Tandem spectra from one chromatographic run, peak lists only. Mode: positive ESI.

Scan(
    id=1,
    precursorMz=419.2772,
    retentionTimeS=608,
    peaks=[(133.905, 10), (152.028, 10), (171.060, 12), (172.879, 12), (228.913, 11), (236.962, 14), (266.830, 13), (271.095, 13), (278.960, 11), (295.924, 10), (306.242, 10), (329.988, 10), (333.988, 15), (349.115, 13), (357.193, 11), (362.990, 12), (396.879, 11), (419.276, 100)]
)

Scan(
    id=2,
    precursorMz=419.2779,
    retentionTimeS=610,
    peaks=[(164.913, 6), (171.076, 8), (174.992, 10), (176.961, 6), (179.907, 8), (199.089, 9), (250.961, 7), (273.895, 10), (275.098, 6), (293.137, 9), (313.860, 7), (326.951, 8), (327.193, 6), (335.160, 8), (349.863, 8), (381.454, 10), (415.022, 7), (419.275, 100)]
)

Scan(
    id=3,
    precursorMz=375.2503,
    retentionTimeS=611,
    peaks=[(202.980, 7), (232.856, 9), (249.101, 10), (274.105, 11), (276.873, 8), (289.096, 7), (313.208, 6), (315.138, 7), (315.191, 8), (317.949, 7), (319.989, 8), (326.345, 9), (328.952, 6), (329.240, 7), (331.208, 7), (353.124, 7), (359.993, 8), (375.250, 100)]
)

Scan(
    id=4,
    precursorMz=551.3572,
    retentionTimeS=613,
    peaks=[(263.181, 18), (270.309, 11), (270.332, 12), (295.150, 13), (319.160, 12), (331.182, 12), (345.108, 13), (355.878, 12), (376.962, 14), (396.926, 15), (406.848, 12), (466.810, 12), (476.040, 14), (503.387, 13), (516.768, 11), (531.296, 16), (549.319, 12), (551.355, 100)]
)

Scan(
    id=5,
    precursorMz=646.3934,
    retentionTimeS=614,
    peaks=[(202.980, 15), (235.167, 13), (305.918, 13), (324.828, 12), (337.109, 14), (354.329, 12), (363.165, 15), (393.003, 12), (437.313, 12), (464.891, 12), (553.614, 14), (576.095, 13), (580.335, 14), (623.888, 12), (624.709, 17), (644.010, 100), (644.207, 21), (646.386, 37)]
)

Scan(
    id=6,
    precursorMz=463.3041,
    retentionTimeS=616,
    peaks=[(109.104, 11), (173.078, 11), (210.965, 14), (268.115, 11), (270.318, 26), (272.050, 11), (313.015, 11), (350.130, 14), (370.166, 11), (371.153, 12), (395.947, 14), (396.918, 12), (400.061, 11), (402.022, 12), (421.812, 11), (430.186, 12), (448.247, 11), (463.301, 100)]
)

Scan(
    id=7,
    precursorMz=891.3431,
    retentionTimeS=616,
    peaks=[(107.968, 7), (147.006, 6), (252.980, 6), (270.315, 67), (271.314, 14), (272.331, 13), (273.315, 7), (441.848, 7), (540.015, 6), (619.021, 6), (622.028, 100), (623.032, 25), (767.837, 6), (779.284, 6), (801.766, 8), (806.903, 6), (846.868, 7), (889.461, 6)]
)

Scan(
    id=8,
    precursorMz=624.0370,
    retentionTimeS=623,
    peaks=[(274.932, 3), (285.952, 2), (288.934, 3), (289.942, 3), (291.942, 2), (331.952, 3), (353.963, 3), (393.969, 6), (395.973, 3), (413.981, 3), (415.975, 4), (455.989, 6), (475.993, 9), (477.990, 10), (540.007, 11), (558.016, 4), (622.029, 100), (624.034, 3)]
)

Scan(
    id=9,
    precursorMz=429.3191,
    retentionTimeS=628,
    peaks=[(136.920, 11), (158.967, 11), (247.853, 15), (282.910, 12), (291.157, 11), (316.858, 17), (319.872, 15), (326.952, 12), (355.950, 12), (370.928, 11), (371.212, 11), (393.394, 14), (404.720, 16), (406.223, 13), (407.122, 12), (407.217, 14), (409.128, 10), (429.318, 100)]
)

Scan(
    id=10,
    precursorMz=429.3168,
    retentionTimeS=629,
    peaks=[(105.067, 14), (111.115, 16), (183.108, 19), (185.036, 15), (193.950, 19), (216.011, 18), (230.862, 14), (284.919, 13), (291.140, 12), (304.316, 12), (311.295, 23), (312.290, 13), (351.917, 17), (356.186, 13), (399.810, 19), (416.796, 15), (426.514, 13), (429.318, 100)]
)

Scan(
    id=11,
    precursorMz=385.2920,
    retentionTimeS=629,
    peaks=[(142.098, 13), (244.148, 12), (255.904, 11), (264.268, 11), (267.184, 15), (286.335, 11), (314.898, 11), (315.233, 9), (321.130, 11), (324.172, 10), (324.201, 11), (325.206, 11), (327.228, 40), (328.230, 11), (331.224, 12), (342.078, 9), (343.184, 10), (385.290, 100)]
)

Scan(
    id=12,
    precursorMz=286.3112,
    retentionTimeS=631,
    peaks=[(118.001, 11), (121.099, 10), (126.100, 16), (129.062, 12), (137.057, 12), (158.987, 11), (159.113, 12), (178.891, 10), (184.117, 13), (187.143, 11), (197.973, 13), (227.137, 11), (234.155, 16), (247.161, 12), (264.164, 12), (268.302, 11), (284.294, 13), (286.310, 100)]
)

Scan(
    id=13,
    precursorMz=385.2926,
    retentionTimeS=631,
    peaks=[(123.116, 13), (135.003, 10), (184.939, 12), (223.207, 11), (259.899, 12), (270.991, 11), (272.967, 11), (317.276, 13), (320.203, 11), (322.905, 13), (324.986, 15), (325.187, 13), (327.228, 50), (337.204, 11), (337.931, 11), (342.237, 12), (348.293, 21), (385.292, 100)]
)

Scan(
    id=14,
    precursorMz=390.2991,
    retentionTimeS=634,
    peaks=[(166.941, 11), (220.956, 9), (269.921, 11), (288.988, 13), (298.164, 9), (329.249, 10), (333.221, 10), (346.973, 10), (349.022, 13), (351.831, 13), (354.034, 12), (354.120, 9), (365.905, 8), (368.972, 9), (374.209, 9), (376.379, 9), (387.851, 8), (390.298, 100)]
)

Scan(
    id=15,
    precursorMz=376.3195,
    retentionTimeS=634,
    peaks=[(152.948, 9), (177.051, 9), (198.943, 8), (204.008, 11), (224.076, 7), (250.215, 8), (276.897, 7), (285.951, 8), (287.937, 8), (293.942, 7), (297.831, 8), (309.325, 7), (316.857, 7), (317.886, 7), (320.097, 9), (355.214, 9), (355.976, 9), (376.317, 100)]
)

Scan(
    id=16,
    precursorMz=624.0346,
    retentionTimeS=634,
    peaks=[(269.940, 2), (290.927, 4), (331.952, 4), (351.961, 5), (353.953, 2), (393.967, 3), (413.975, 4), (415.973, 6), (455.984, 7), (457.986, 4), (475.991, 5), (477.991, 7), (540.005, 15), (541.006, 2), (558.017, 3), (559.019, 3), (622.028, 100), (624.030, 5)]
)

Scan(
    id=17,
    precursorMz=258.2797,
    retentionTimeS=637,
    peaks=[(109.100, 77), (177.009, 71), (205.181, 79), (217.162, 90), (220.131, 100), (225.075, 42), (225.843, 44), (230.944, 61), (231.007, 53)]
)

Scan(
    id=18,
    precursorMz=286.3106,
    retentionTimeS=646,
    peaks=[(109.064, 8), (117.071, 12), (133.075, 11), (135.001, 9), (143.092, 10), (147.119, 11), (151.097, 8), (156.099, 8), (161.132, 10), (171.120, 9), (177.025, 8), (189.169, 10), (198.856, 10), (242.149, 9), (247.076, 11), (264.057, 8), (284.334, 9), (286.309, 100)]
)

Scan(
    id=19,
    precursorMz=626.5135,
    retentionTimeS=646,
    peaks=[(271.932, 13), (292.013, 12), (311.984, 11), (316.949, 11), (322.272, 100), (323.275, 18), (324.277, 20), (325.217, 24), (327.228, 93), (329.242, 53), (412.254, 11), (478.001, 12), (493.138, 13), (542.030, 12), (554.151, 14), (565.154, 22), (623.026, 58), (624.037, 19)]
)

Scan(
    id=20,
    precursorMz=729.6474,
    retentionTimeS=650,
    peaks=[(98.987, 11), (158.964, 11), (184.076, 11), (278.957, 14), (308.286, 11), (323.270, 13), (376.318, 100), (377.322, 46), (379.036, 15), (389.798, 11), (392.297, 11), (408.935, 11), (466.334, 16), (569.797, 13), (589.548, 30), (655.834, 11), (683.488, 12), (726.543, 15)]
)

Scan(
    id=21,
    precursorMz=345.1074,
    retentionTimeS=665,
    peaks=[(105.031, 8), (156.141, 39), (157.145, 10), (283.128, 12), (284.999, 9), (286.314, 8), (294.071, 12), (299.251, 12), (304.236, 9), (311.165, 8), (325.212, 10), (326.232, 8), (328.205, 14), (328.912, 9), (333.239, 13), (343.234, 10), (343.264, 14), (345.109, 100)]
)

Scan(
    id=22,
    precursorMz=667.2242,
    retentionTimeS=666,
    peaks=[(156.140, 14), (243.939, 9), (311.330, 6), (325.205, 7), (331.114, 7), (334.975, 6), (345.105, 100), (346.114, 24), (347.103, 15), (403.871, 7), (418.842, 8), (430.977, 7), (432.958, 8), (453.318, 8), (604.809, 9), (607.754, 8), (628.820, 7), (664.475, 7)]
)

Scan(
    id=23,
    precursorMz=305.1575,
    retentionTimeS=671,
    peaks=[(91.054, 10), (105.073, 12), (109.100, 9), (113.034, 13), (145.103, 10), (147.076, 10), (156.896, 11), (161.137, 14), (200.079, 10), (220.944, 8), (285.120, 8), (285.238, 9), (285.278, 10), (289.252, 11), (302.191, 10), (303.140, 11), (303.299, 10), (305.158, 100)]
)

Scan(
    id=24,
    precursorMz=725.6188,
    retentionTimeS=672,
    peaks=[(184.076, 4), (288.927, 5), (329.237, 5), (362.933, 4), (365.235, 5), (374.302, 100), (375.307, 20), (376.303, 12), (403.296, 6), (432.838, 4), (494.125, 4), (520.071, 4), (586.517, 4), (592.504, 4), (604.794, 4), (637.397, 4), (642.270, 5), (722.463, 4)]
)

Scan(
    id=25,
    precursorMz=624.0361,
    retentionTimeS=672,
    peaks=[(191.955, 2), (267.944, 3), (289.939, 3), (290.924, 3), (292.924, 2), (331.956, 3), (333.953, 2), (393.968, 5), (413.978, 3), (415.967, 2), (455.986, 6), (475.996, 3), (477.989, 4), (540.005, 13), (540.999, 2), (558.014, 6), (622.028, 100), (624.034, 3)]
)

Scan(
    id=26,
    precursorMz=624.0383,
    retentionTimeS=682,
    peaks=[(186.963, 2), (226.972, 2), (289.937, 2), (331.953, 3), (349.967, 3), (351.962, 3), (353.952, 5), (393.972, 4), (395.968, 2), (413.977, 3), (415.975, 3), (455.987, 3), (475.993, 4), (477.984, 6), (540.007, 13), (541.010, 2), (558.009, 8), (622.029, 100)]
)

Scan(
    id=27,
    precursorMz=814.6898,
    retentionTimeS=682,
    peaks=[(116.052, 14), (124.996, 13), (132.990, 11), (184.073, 100), (185.077, 11), (195.041, 10), (216.924, 13), (243.082, 10), (270.994, 10), (452.276, 11), (543.922, 14), (599.851, 11), (612.641, 10), (614.633, 10), (668.817, 10), (767.727, 10), (791.241, 11), (814.689, 12)]
)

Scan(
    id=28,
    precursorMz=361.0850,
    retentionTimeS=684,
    peaks=[(116.052, 32), (131.082, 12), (172.114, 100), (180.944, 11), (184.890, 12), (184.941, 12), (201.930, 13), (229.920, 12), (251.094, 9), (255.939, 12), (279.077, 9), (279.266, 10), (281.052, 9), (305.191, 9), (315.926, 10), (323.202, 10), (340.347, 10), (361.083, 9)]
)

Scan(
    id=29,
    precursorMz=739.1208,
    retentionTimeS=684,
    peaks=[(116.053, 29), (172.115, 100), (173.120, 18), (184.076, 6), (185.075, 7), (283.711, 7), (361.082, 10), (391.852, 5), (399.188, 8), (401.022, 46), (402.023, 10), (403.018, 16), (419.035, 19), (500.792, 8), (624.401, 6), (632.693, 7), (689.511, 7), (739.114, 37)]
)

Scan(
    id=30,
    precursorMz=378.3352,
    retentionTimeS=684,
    peaks=[(116.059, 10), (135.003, 11), (172.114, 23), (173.117, 13), (174.106, 10), (185.134, 9), (230.883, 11), (285.174, 10), (296.935, 10), (302.063, 9), (302.870, 9), (323.116, 16), (326.243, 14), (334.876, 10), (335.860, 10), (339.184, 10), (348.238, 14), (378.333, 100)]
)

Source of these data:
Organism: Lactobacillus fermentum
Mass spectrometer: maXis
Preparation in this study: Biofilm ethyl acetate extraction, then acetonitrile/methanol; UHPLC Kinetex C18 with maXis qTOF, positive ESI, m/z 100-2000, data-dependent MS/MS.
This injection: material: biofilm extract
Dataset: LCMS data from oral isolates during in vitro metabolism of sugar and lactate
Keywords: oral bacteria
